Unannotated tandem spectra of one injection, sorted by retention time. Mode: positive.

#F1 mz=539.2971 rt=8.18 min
Peak: 421.2388 / 10
Peak: 434.2445 / 21
Peak: 435.2520 / 22
Peak: 436.2610 / 13
Peak: 451.2400 / 4
Peak: 494.2652 / 8
Peak: 495.2658 / 5
Peak: 507.2779 / 23
Peak: 508.2750 / 12
Peak: 539.2994 / 100

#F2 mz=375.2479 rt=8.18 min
Peak: 138.0569 / 9
Peak: 186.0075 / 8
Peak: 299.2517 / 10
Peak: 318.1223 / 7
Peak: 342.1982 / 7
Peak: 354.2166 / 9
Peak: 375.2508 / 100

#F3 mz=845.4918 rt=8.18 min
Peak: 398.2680 / 51
Peak: 399.2690 / 10
Peak: 434.2424 / 100
Peak: 435.2460 / 28
Peak: 436.2415 / 31
Peak: 437.2485 / 7
Peak: 845.5012 / 4

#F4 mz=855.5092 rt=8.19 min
Peak: 398.2673 / 19
Peak: 399.2754 / 11
Peak: 434.2442 / 65
Peak: 435.2440 / 14
Peak: 436.2425 / 11
Peak: 444.2633 / 100
Peak: 445.2649 / 26
Peak: 446.2577 / 34
Peak: 447.2641 / 9
Peak: 490.2673 / 8

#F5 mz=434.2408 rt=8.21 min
Peak: 133.1030 / 4
Peak: 137.0948 / 6
Peak: 141.1279 / 4
Peak: 161.0995 / 4
Peak: 203.1408 / 8
Peak: 220.1678 / 8
Peak: 398.2666 / 64
Peak: 399.2711 / 21
Peak: 400.2759 / 5
Peak: 434.2423 / 100

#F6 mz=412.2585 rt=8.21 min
Peak: 185.1327 / 16
Peak: 220.1693 / 100
Peak: 221.1703 / 19
Peak: 239.1197 / 19
Peak: 256.1451 / 19
Peak: 358.2716 / 18
Peak: 394.2506 / 80
Peak: 395.2535 / 20
Peak: 396.2492 / 44
Peak: 412.2601 / 67

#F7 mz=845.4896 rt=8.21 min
Peak: 203.1415 / 7
Peak: 398.2653 / 29
Peak: 399.2751 / 9
Peak: 433.2779 / 6
Peak: 434.2415 / 100
Peak: 435.2444 / 31
Peak: 436.2416 / 45
Peak: 437.2399 / 11
Peak: 446.2523 / 6
Peak: 845.4862 / 6

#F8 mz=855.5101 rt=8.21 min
Peak: 398.2618 / 32
Peak: 399.2683 / 15
Peak: 434.2420 / 26
Peak: 435.2424 / 10
Peak: 436.2366 / 20
Peak: 437.2400 / 8
Peak: 444.2648 / 100
Peak: 445.2661 / 27
Peak: 446.2613 / 22
Peak: 447.2664 / 15

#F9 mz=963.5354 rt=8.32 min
Peak: 182.1177 / 1
Peak: 183.1183 / 1
Peak: 316.1918 / 1
Peak: 454.0550 / 1
Peak: 761.4416 / 1
Peak: 762.4649 / 1
Peak: 941.5892 / 1
Peak: 942.5640 / 3
Peak: 943.5688 / 1
Peak: 963.5425 / 100

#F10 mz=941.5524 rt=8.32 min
Peak: 140.0700 / 16
Peak: 182.1179 / 100
Peak: 183.1223 / 12
Peak: 369.2016 / 17
Peak: 418.2697 / 11
Peak: 446.2674 / 23
Peak: 760.4479 / 87
Peak: 761.4510 / 39
Peak: 762.4515 / 12
Peak: 941.5632 / 50

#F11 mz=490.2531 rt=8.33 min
Peak: 182.1178 / 10
Peak: 210.1532 / 13
Peak: 326.6853 / 11
Peak: 353.1805 / 100
Peak: 354.1745 / 17
Peak: 410.2419 / 14
Peak: 482.2581 / 11
Peak: 487.8133 / 14
Peak: 488.3464 / 13
Peak: 490.2572 / 82

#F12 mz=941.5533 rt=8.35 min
Peak: 140.0708 / 9
Peak: 182.1184 / 100
Peak: 183.1203 / 11
Peak: 245.1836 / 7
Peak: 418.2696 / 12
Peak: 446.2659 / 9
Peak: 760.4493 / 61
Peak: 761.4525 / 27
Peak: 762.4499 / 8
Peak: 941.5606 / 63

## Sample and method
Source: Cyanobacteria
Mass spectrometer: maXis
Preparation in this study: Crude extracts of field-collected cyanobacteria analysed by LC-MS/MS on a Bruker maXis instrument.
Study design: A crude extract library of field-collected marine cyanobacteria from Panama and the Red Sea, profiled by LC-MS/MS for natural product discovery. Each run is a different field collection, with no designed comparison between groups.
Sample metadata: material: field-collected marine cyanobacteria crude extract; method: maXis LC-MS/MS
Title: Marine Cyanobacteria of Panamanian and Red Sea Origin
